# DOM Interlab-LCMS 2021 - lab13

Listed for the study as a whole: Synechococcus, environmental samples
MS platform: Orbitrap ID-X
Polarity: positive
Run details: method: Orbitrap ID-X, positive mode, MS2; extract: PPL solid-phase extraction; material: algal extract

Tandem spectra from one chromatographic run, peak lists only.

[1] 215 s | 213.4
[73.1,1.000] [81.2,0.057] [85.0,0.649] [95.2,0.159] [103.1,0.134] [123.2,0.184] [126.1,0.102] [132.1,0.080] [132.1,0.059] [141.2,0.147] [144.1,0.153] [150.1,0.203] [150.1,0.066] [173.2,0.110] [173.5,0.075] [173.5,0.058] [195.3,0.084] [213.4,0.631]

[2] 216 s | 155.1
[55.1,0.064] [57.1,0.034] [67.1,0.081] [73.0,0.873] [73.1,0.305] [79.3,0.034] [81.2,0.052] [83.2,0.038] [91.0,0.709] [102.5,0.032] [107.0,0.032] [109.1,0.122] [109.2,0.048] [114.1,1.000] [114.2,0.125] [132.1,0.249] [155.2,0.060] [155.3,0.704]

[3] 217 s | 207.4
[57.0,0.027] [85.0,1.000] [89.1,0.041] [103.1,0.217] [121.1,0.100] [126.1,0.159] [144.1,0.227] [162.2,0.056] [207.4,0.025]

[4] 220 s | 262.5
[72.1,0.019] [72.2,0.035] [72.2,0.012] [73.2,0.011] [98.0,0.011] [109.5,0.012] [114.2,0.079] [115.9,0.011] [146.8,0.013] [149.3,0.239] [173.5,0.021] [228.2,0.012] [244.4,0.013] [262.4,0.128] [262.5,1.000] [262.5,0.024]

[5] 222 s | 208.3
[57.0,0.029] [85.0,1.000] [103.1,0.214] [121.1,0.094] [126.1,0.144] [144.1,0.192] [162.2,0.038] [208.3,0.119]

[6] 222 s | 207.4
[57.0,0.033] [85.0,1.000] [89.1,0.032] [103.1,0.204] [121.1,0.081] [126.1,0.155] [144.1,0.166]

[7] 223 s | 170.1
[55.1,0.053] [56.0,0.314] [92.1,0.053] [93.1,0.047] [97.1,0.065] [106.1,0.039] [110.2,0.031] [115.1,1.000] [129.1,0.405] [138.1,0.103] [147.1,0.234] [147.1,0.064] [170.1,0.046] [170.2,0.055] [170.2,0.098] [170.3,0.144] [170.3,0.074] [170.3,0.039]

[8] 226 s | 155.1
[55.1,0.083] [67.1,0.086] [69.1,0.088] [71.1,0.072] [73.0,0.918] [73.1,0.444] [83.2,0.083] [91.0,0.873] [95.1,0.087] [97.2,0.207] [99.1,0.135] [109.1,0.177] [114.1,1.000] [114.2,0.167] [132.1,0.584] [155.1,0.081] [155.3,0.254] [155.3,0.949]

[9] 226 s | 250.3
[85.0,0.097] [105.1,0.297] [124.1,0.110] [134.1,0.074] [155.5,0.075] [168.1,0.205] [173.5,0.141] [186.1,0.107] [199.9,0.080] [203.3,0.095] [204.1,0.122] [204.3,0.299] [209.2,0.194] [232.3,1.000] [232.4,0.161] [250.3,0.313] [250.4,0.481] [250.4,0.147]

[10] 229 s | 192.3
[69.1,0.037] [82.1,0.037] [87.1,0.084] [100.1,0.230] [105.1,0.182] [108.1,0.047] [117.2,0.040] [118.2,0.143] [123.1,0.031] [128.1,0.777] [132.2,0.069] [146.2,0.265] [151.2,0.098] [160.2,1.000] [173.5,0.034] [192.3,0.179] [192.3,0.180] [192.4,0.052]

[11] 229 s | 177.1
[51.9,0.032] [56.0,0.087] [59.8,0.033] [72.2,0.035] [73.0,0.036] [76.5,0.032] [97.1,0.038] [107.2,0.031] [115.1,0.211] [121.2,0.044] [136.1,0.068] [146.9,0.031] [149.2,0.241] [162.3,0.126] [173.5,0.046] [173.5,0.046] [177.1,0.034] [177.3,1.000]

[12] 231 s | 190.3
[65.1,0.068] [81.2,0.062] [106.1,0.080] [109.2,0.062] [111.2,0.053] [120.2,0.051] [121.1,0.154] [121.2,0.047] [137.2,0.184] [149.1,0.109] [149.2,1.000] [162.2,0.414] [167.2,0.252] [173.3,0.193] [173.5,0.080] [190.2,0.188] [190.3,0.094] [190.3,0.062]

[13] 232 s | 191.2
[55.6,0.035] [61.3,0.038] [83.0,0.059] [87.8,0.043] [90.8,0.040] [106.1,1.000] [109.2,0.039] [111.2,0.039] [137.2,0.111] [149.2,0.044] [150.1,0.323] [150.2,0.163] [163.2,0.056] [168.1,0.073] [173.5,0.064] [191.3,0.053] [191.3,0.044] [191.3,0.150]

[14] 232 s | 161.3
[59.5,0.019] [87.2,0.047] [91.1,0.029] [91.1,0.022] [97.9,0.018] [102.3,0.018] [103.2,0.035] [119.2,0.021] [120.1,0.025] [120.2,0.188] [131.2,0.021] [133.2,0.023] [138.2,0.062] [141.3,0.018] [146.2,0.209] [157.0,0.018] [161.2,0.032] [161.3,1.000]

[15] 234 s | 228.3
[74.1,0.047] [80.1,0.104] [93.2,0.041] [95.2,0.193] [108.2,0.041] [112.2,0.037] [115.1,0.050] [120.1,0.067] [122.2,1.000] [123.2,0.044] [150.2,0.140] [154.2,0.050] [164.1,0.035] [182.1,0.057] [182.3,0.642] [196.3,0.061] [228.3,0.500] [228.5,0.073]

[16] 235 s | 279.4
[57.1,0.015] [118.1,0.007] [149.2,0.145] [172.1,0.014] [173.2,0.008] [173.5,0.022] [201.1,0.007] [201.2,0.093] [216.1,0.020] [219.3,0.306] [220.3,0.007] [279.4,1.000]

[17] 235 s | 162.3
[54.4,0.024] [57.0,0.041] [59.5,0.030] [69.9,0.029] [73.0,0.029] [81.5,0.025] [85.0,0.176] [86.8,0.025] [88.9,0.024] [100.2,0.026] [103.1,0.039] [109.5,0.030] [131.0,0.023] [133.2,0.211] [144.1,0.031] [162.2,0.046] [162.3,0.084] [162.3,1.000]

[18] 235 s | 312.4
[85.0,0.099] [91.1,0.049] [119.2,0.088] [130.2,0.053] [161.3,0.033] [173.5,0.079] [175.1,0.094] [193.1,0.137] [203.1,0.039] [210.3,0.035] [221.1,0.076] [231.1,0.081] [249.1,0.275] [267.2,0.052] [312.4,1.000] [312.5,0.042] [312.5,0.046] [312.6,0.051]

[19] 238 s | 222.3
[58.1,0.485] [91.1,0.310] [112.1,0.307] [113.1,0.077] [118.2,0.102] [119.2,0.465] [130.1,0.144] [135.2,0.293] [140.1,0.134] [158.1,0.162] [163.2,0.208] [176.3,0.079] [178.3,0.405] [181.3,0.150] [204.3,0.089] [204.3,0.174] [222.3,1.000] [222.4,0.507]

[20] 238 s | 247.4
[63.1,0.021] [69.6,0.019] [85.2,0.121] [85.6,0.022] [103.2,0.020] [107.2,0.019] [117.5,0.018] [119.2,0.028] [145.2,0.024] [150.1,0.018] [163.2,0.625] [173.4,0.019] [173.5,0.052] [206.4,0.026] [234.4,0.019] [242.1,0.021] [247.4,0.022] [247.4,1.000]

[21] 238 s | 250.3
[58.3,0.032] [60.1,0.038] [114.2,0.033] [114.8,0.032] [121.2,0.053] [126.1,0.045] [136.2,0.035] [149.1,0.034] [151.1,0.032] [173.5,0.185] [174.3,0.032] [174.3,0.033] [188.1,0.059] [193.1,0.031] [193.3,0.167] [195.3,1.000] [206.1,0.064] [234.4,0.060]

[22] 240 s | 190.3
[60.1,0.102] [70.1,0.125] [81.2,0.653] [95.2,0.623] [98.2,1.000] [102.2,0.292] [106.1,0.238] [112.2,0.153] [116.2,0.660] [121.1,0.112] [123.2,0.412] [140.2,0.174] [149.1,0.103] [149.2,0.925] [155.3,0.327] [167.2,0.204] [172.3,0.607] [190.3,0.349]

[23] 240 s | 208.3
[57.0,0.027] [85.0,1.000] [103.1,0.217] [121.1,0.091] [126.1,0.154] [144.1,0.211] [162.2,0.047] [162.3,0.038] [167.2,0.026] [190.3,0.126] [208.3,0.136]

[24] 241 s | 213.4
[85.0,0.369] [91.0,0.025] [98.2,0.021] [99.1,0.103] [103.1,0.075] [115.2,1.000] [121.1,0.031] [126.1,0.057] [132.1,0.028] [144.1,0.085] [150.1,0.056] [150.1,0.034] [173.2,0.042] [173.5,0.027] [213.4,0.854]

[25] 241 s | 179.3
[56.0,0.150] [57.0,0.102] [59.1,1.000] [73.1,0.027] [79.7,0.024] [81.1,0.026] [95.2,0.028] [97.1,0.066] [103.2,0.459] [115.1,0.253] [119.2,0.025] [133.2,0.026] [138.1,0.042] [173.5,0.049] [179.2,0.041] [179.3,0.045] [179.3,0.047] [179.3,0.026]

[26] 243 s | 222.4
[58.1,0.107] [91.1,0.074] [112.1,0.046] [119.2,0.080] [130.1,0.028] [135.2,0.065] [135.2,0.066] [150.2,0.031] [158.1,0.031] [163.2,0.065] [163.2,0.036] [173.5,0.024] [178.3,0.078] [180.3,0.024] [181.3,0.039] [193.3,0.023] [222.3,0.215] [222.4,1.000]

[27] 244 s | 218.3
[56.0,0.146] [56.1,0.067] [84.1,0.744] [97.1,0.174] [98.2,0.197] [105.1,0.066] [115.1,0.506] [116.2,0.402] [133.1,0.096] [144.2,1.000] [158.2,0.192] [176.3,0.124] [177.1,0.909] [183.3,0.107] [186.3,0.102] [195.2,0.103] [218.3,0.059] [218.4,0.196]

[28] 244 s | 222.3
[58.1,0.110] [91.1,0.060] [112.1,0.050] [119.2,0.097] [130.1,0.018] [135.2,0.059] [135.2,0.059] [150.2,0.028] [158.1,0.028] [163.2,0.048] [163.2,0.030] [178.3,0.073] [180.3,0.027] [181.3,0.035] [193.3,0.025] [204.3,0.019] [222.3,0.220] [222.4,1.000]

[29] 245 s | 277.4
[115.2,0.188] [116.1,0.088] [163.2,0.646] [170.1,0.282] [173.1,0.068] [173.5,0.091] [173.5,0.114] [191.1,0.092] [196.2,0.081] [214.1,0.500] [214.2,0.105] [214.2,0.153] [232.2,0.120] [232.2,0.078] [236.4,0.093] [237.2,0.083] [254.1,0.117] [277.4,1.000]

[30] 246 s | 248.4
[85.0,0.436] [103.1,0.143] [110.2,0.113] [126.1,0.072] [136.2,0.100] [144.1,0.141] [146.2,0.105] [161.2,0.130] [172.3,0.145] [173.5,0.178] [174.3,0.966] [192.3,0.061] [202.3,0.077] [212.4,0.312] [230.4,1.000] [248.4,0.168] [248.4,0.783] [248.5,0.119]

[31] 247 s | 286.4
[59.3,0.039] [64.9,0.039] [74.7,0.042] [98.6,0.047] [103.6,0.039] [146.9,0.048] [151.3,0.043] [173.5,0.075] [177.6,0.040] [198.3,0.089] [210.4,0.043] [222.2,0.054] [230.4,0.042] [242.4,0.440] [251.5,0.066] [269.5,0.047] [286.4,1.000] [286.5,0.119]

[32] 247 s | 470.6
[83.3,0.049] [97.2,0.050] [105.2,0.049] [125.2,0.059] [134.7,0.049] [142.3,0.062] [152.3,0.058] [153.2,0.080] [154.7,0.052] [170.3,1.000] [171.3,0.097] [173.5,0.409] [188.3,0.100] [189.3,0.085] [234.3,0.051] [244.4,0.176] [355.4,0.051] [470.6,0.355]

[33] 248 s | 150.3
[91.1,1.000] [119.2,0.221] [150.3,0.132]

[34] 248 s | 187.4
[55.1,0.022] [58.1,0.029] [71.2,0.107] [72.2,0.028] [81.2,0.027] [88.1,0.031] [99.2,0.084] [110.2,0.031] [120.1,0.024] [146.2,0.024] [156.3,0.027] [156.3,1.000] [170.3,0.087] [173.5,0.027] [187.3,0.089] [187.4,0.177]

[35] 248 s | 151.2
[91.1,0.515] [92.1,1.000] [119.2,0.044] [120.2,0.276] [151.3,0.186]

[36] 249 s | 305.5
[62.3,0.050] [92.7,0.057] [95.3,0.056] [137.2,0.067] [146.8,0.063] [155.4,0.054] [173.5,0.160] [178.6,0.052] [182.5,0.052] [183.1,0.198] [192.1,0.061] [196.2,0.051] [200.5,0.050] [254.1,0.079] [264.5,0.071] [276.7,0.052] [305.5,1.000] [305.5,0.146]

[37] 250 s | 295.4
[84.1,0.236] [103.2,0.026] [120.2,1.000] [121.2,0.021] [130.2,0.085] [131.2,0.060] [149.2,0.027] [166.3,0.644] [186.3,0.115] [232.3,0.096] [278.4,0.085] [295.4,0.099]

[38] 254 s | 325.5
[84.1,0.264] [93.1,0.054] [119.2,0.128] [130.2,0.082] [136.2,0.844] [137.2,0.474] [147.2,0.171] [173.5,0.097] [179.2,0.811] [180.3,0.046] [196.3,1.000] [197.3,0.052] [202.3,0.112] [262.4,0.060] [284.6,0.073] [308.4,0.127] [325.5,0.126] [325.5,0.035]

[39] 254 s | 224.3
[57.0,0.081] [58.1,0.129] [60.1,0.080] [73.0,0.052] [79.1,0.160] [91.1,0.102] [93.2,0.569] [95.1,0.040] [98.1,0.089] [114.1,0.945] [119.2,0.050] [121.2,0.234] [132.1,0.154] [142.1,0.524] [156.1,0.044] [160.1,0.235] [165.2,0.385] [224.4,1.000]

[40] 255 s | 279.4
[57.1,0.015] [149.2,0.123] [172.1,0.021] [173.5,0.015] [201.2,0.027] [219.3,0.489] [220.3,0.013] [234.2,0.016] [261.4,0.015] [279.4,1.000] [279.4,0.012] [279.4,0.016] [279.5,0.013] [279.5,0.012]

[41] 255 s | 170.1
[55.1,0.079] [56.0,0.399] [70.1,0.041] [91.1,0.045] [93.1,0.054] [97.1,0.319] [97.2,0.051] [115.1,1.000] [125.2,0.050] [129.1,0.581] [129.1,0.083] [147.1,0.149] [152.2,0.047] [170.2,0.052] [170.2,0.041] [170.3,0.170] [170.3,0.088] [170.3,0.115]

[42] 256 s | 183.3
[71.1,0.285] [81.2,0.113] [93.2,0.116] [95.2,0.156] [97.2,0.248] [99.1,1.000] [114.1,0.146] [119.2,0.067] [123.2,0.204] [125.2,0.261] [127.2,0.155] [132.1,0.086] [137.2,0.178] [141.2,0.105] [155.3,0.203] [165.3,0.251] [165.3,0.119] [183.3,0.549]

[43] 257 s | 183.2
[71.1,0.268] [81.2,0.119] [93.2,0.115] [95.2,0.159] [97.2,0.235] [99.1,1.000] [114.1,0.159] [119.2,0.064] [123.2,0.234] [125.2,0.283] [127.2,0.171] [132.1,0.089] [137.2,0.189] [141.2,0.090] [155.3,0.198] [165.3,0.239] [165.3,0.075] [183.3,0.531]

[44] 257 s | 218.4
[56.0,0.050] [71.1,0.045] [95.2,0.056] [97.1,0.050] [97.2,0.049] [99.1,0.521] [115.1,0.186] [123.2,0.099] [125.2,0.056] [127.2,0.084] [136.1,0.058] [137.2,0.075] [141.2,0.072] [155.3,0.149] [165.3,0.232] [177.1,0.337] [183.3,1.000] [218.4,0.052]

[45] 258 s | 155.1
[55.1,0.135] [71.1,0.168] [73.0,0.582] [73.1,0.531] [79.1,0.051] [81.2,0.070] [83.2,0.074] [91.0,0.486] [95.1,0.091] [97.2,0.075] [99.1,0.387] [109.1,0.070] [109.2,0.054] [114.1,0.801] [114.2,0.234] [132.1,0.098] [155.3,0.110] [155.3,1.000]

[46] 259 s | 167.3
[57.0,0.104] [57.1,0.052] [75.1,0.030] [79.1,0.028] [85.0,1.000] [85.1,0.878] [103.1,0.244] [105.2,0.021] [107.2,0.075] [109.2,0.031] [121.1,0.105] [125.2,0.345] [126.1,0.078] [131.2,0.026] [144.1,0.075] [149.2,0.093] [167.3,0.156] [167.3,0.053]

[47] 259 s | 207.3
[55.1,0.032] [57.0,0.025] [57.1,0.043] [85.0,1.000] [89.1,0.120] [103.1,0.191] [121.1,0.060] [126.1,0.165] [144.1,0.145] [173.5,0.034] [207.3,0.418] [207.4,0.134] [207.4,0.027]

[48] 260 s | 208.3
[57.0,0.025] [85.0,1.000] [103.1,0.206] [121.1,0.084] [126.1,0.151] [144.1,0.188] [151.2,0.107] [162.2,0.039] [167.2,0.034] [208.3,0.870]

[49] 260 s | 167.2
[57.0,0.069] [57.1,0.039] [79.1,0.022] [81.2,0.028] [85.0,1.000] [85.1,0.515] [91.1,0.023] [103.1,0.270] [107.2,0.043] [121.1,0.086] [125.2,0.210] [126.1,0.054] [131.2,0.021] [144.1,0.046] [149.2,0.020] [149.2,0.071] [167.3,0.105] [167.3,0.054]

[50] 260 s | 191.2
[58.3,0.044] [91.1,0.160] [105.2,0.043] [106.1,1.000] [112.1,0.042] [117.1,0.043] [119.2,0.056] [128.1,0.042] [149.2,0.070] [149.3,0.047] [150.1,0.254] [150.2,0.172] [150.3,0.141] [168.1,0.233] [168.1,0.054] [173.5,0.122] [191.3,0.089] [191.3,0.066]

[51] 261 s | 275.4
[56.1,0.023] [69.1,0.057] [84.1,0.512] [86.2,1.000] [116.2,0.050] [132.2,0.680] [144.2,0.300] [170.3,0.042] [173.5,0.031] [198.3,0.092] [212.3,0.070] [257.4,0.022] [258.4,0.162] [275.4,0.227]

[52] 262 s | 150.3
[91.1,0.474] [107.2,0.221] [119.2,0.116] [120.2,0.011] [121.2,0.042] [150.2,0.016] [150.2,0.014] [150.3,1.000]

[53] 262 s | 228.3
[56.0,0.103] [94.2,0.108] [110.2,0.211] [115.1,0.141] [119.1,0.093] [119.2,0.197] [120.1,0.188] [126.1,0.056] [135.2,0.382] [164.1,0.094] [164.1,0.087] [173.5,0.049] [173.5,0.054] [182.1,0.159] [187.1,0.080] [211.3,0.118] [228.3,1.000] [228.5,0.156]

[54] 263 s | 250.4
[85.0,0.051] [85.2,0.051] [87.5,0.051] [105.1,0.107] [124.1,0.129] [124.2,0.330] [146.9,0.049] [166.3,0.066] [173.5,0.070] [173.5,0.084] [204.3,0.148] [209.2,0.086] [232.3,0.344] [236.8,0.047] [250.3,0.133] [250.4,0.326] [250.4,1.000] [250.4,0.147]

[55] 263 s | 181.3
[57.0,0.038] [58.0,0.070] [66.1,0.029] [72.2,0.019] [79.1,0.013] [99.1,0.015] [106.2,0.017] [111.2,0.016] [112.1,0.019] [117.1,0.312] [124.2,0.045] [135.3,0.014] [139.3,0.182] [140.1,0.114] [163.3,0.219] [173.5,0.036] [181.3,1.000] [181.3,0.019]

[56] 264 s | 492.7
[83.2,0.056] [111.2,0.046] [157.2,0.083] [173.5,0.033] [173.5,0.071] [175.3,0.237] [176.3,0.023] [213.3,0.597] [214.3,0.058] [231.4,1.000] [232.4,0.130] [249.4,0.029] [457.6,0.133] [458.6,0.037]

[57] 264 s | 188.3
[55.1,0.138] [71.2,0.253] [72.7,0.020] [74.1,1.000] [97.2,0.115] [99.2,0.187] [115.2,0.308] [142.3,0.240] [173.5,0.050] [188.3,0.037] [188.3,0.060] [188.3,0.026]

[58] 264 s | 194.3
[58.1,0.207] [71.0,0.058] [71.0,0.091] [89.0,0.047] [102.1,0.078] [107.2,0.133] [109.1,0.048] [110.1,0.075] [112.1,0.206] [130.1,0.198] [135.2,1.000] [149.2,0.055] [173.5,0.055] [176.2,0.459] [176.3,0.293] [194.3,0.146] [194.3,0.992] [194.3,0.423]

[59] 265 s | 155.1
[55.1,0.111] [59.2,0.032] [67.1,0.053] [73.0,0.432] [73.1,0.423] [91.0,0.366] [95.1,0.110] [97.2,0.035] [99.1,0.046] [105.1,0.031] [109.1,0.060] [114.1,0.418] [114.2,0.200] [132.1,0.288] [137.2,0.055] [155.1,0.055] [155.3,0.053] [155.3,1.000]

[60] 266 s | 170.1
[55.1,0.071] [56.0,0.302] [69.1,0.066] [91.1,0.069] [93.1,0.062] [97.1,0.344] [106.1,0.066] [110.2,0.075] [112.2,0.083] [115.1,1.000] [129.1,0.559] [129.1,0.072] [147.1,0.172] [170.2,0.064] [170.3,0.189] [170.3,0.098] [170.3,0.109] [170.3,0.196]
